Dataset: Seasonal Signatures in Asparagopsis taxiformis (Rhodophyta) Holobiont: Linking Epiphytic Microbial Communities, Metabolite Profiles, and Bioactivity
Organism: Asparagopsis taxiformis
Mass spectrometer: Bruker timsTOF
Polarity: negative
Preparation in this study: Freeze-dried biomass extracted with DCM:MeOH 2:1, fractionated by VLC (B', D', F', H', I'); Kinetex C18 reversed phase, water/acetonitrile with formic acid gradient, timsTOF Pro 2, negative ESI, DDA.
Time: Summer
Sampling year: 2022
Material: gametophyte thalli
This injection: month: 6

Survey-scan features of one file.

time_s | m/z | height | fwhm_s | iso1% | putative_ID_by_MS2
26 | 173.0571 | 3.5e4 | 5 | - |
26 | 146.0462 | 1.1e4 | 5 | - |
26 | 160.8425 | 5.1e3 | 13 | - |
26 | 116.0353 | 4.9e3 | 7 | - |
26 | 162.8399 | 4.4e3 | 15 | - |
28 | 124.9915 | 9.4e5 | 9 | 2 | C2H5O4S-
28 | 253.0931 | 5.3e5 | 13 | - |
28 | 138.8752 | 2.3e5 | 11 | - |
28 | 141.0170 | 2.2e5 | 9 | - |
28 | 136.8775 | 1.8e5 | 11 | - |
28 | 182.9502 | 1.0e5 | 9 | - |
28 | 140.8726 | 5.5e4 | 9 | - |
28 | 196.8339 | 5.4e4 | 6 | - |
28 | 228.8978 | 4.6e4 | 7 | - |
28 | 150.8868 | 4.6e4 | 6 | - |
28 | 226.8997 | 4.4e4 | 7 | - |
28 | 152.8838 | 4.4e4 | 6 | - |
28 | 130.8893 | 3.8e4 | 7 | - |
28 | 184.9470 | 3.6e4 | 9 | - |
28 | 128.8923 | 3.4e4 | 7 | - |
28 | 247.9795 | 3.1e4 | 6 | - |
28 | 194.8363 | 2.9e4 | 6 | - |
28 | 254.7930 | 2.9e4 | 6 | - |
28 | 210.8426 | 2.8e4 | 6 | - |
28 | 436.9257 | 2.4e4 | 7 | - |
28 | 240.9091 | 2.4e4 | 6 | - |
28 | 208.8456 | 2.4e4 | 6 | - |
28 | 198.8312 | 2.3e4 | 6 | - |
28 | 268.8013 | 2.3e4 | 6 | - |
28 | 240.7838 | 2.2e4 | 6 | - |
28 | 314.7491 | 2.0e4 | 6 | - |
28 | 128.0354 | 1.8e4 | 9 | - |
28 | 256.7899 | 1.7e4 | 6 | - |
28 | 252.7959 | 1.6e4 | 6 | - |
28 | 242.9062 | 1.6e4 | 6 | - |
28 | 132.8866 | 1.6e4 | 7 | - |
28 | 256.9341 | 1.5e4 | 7 | - |
28 | 286.8562 | 1.5e4 | 6 | - |
28 | 212.8395 | 1.5e4 | 6 | - |
28 | 434.9274 | 1.3e4 | 7 | - |
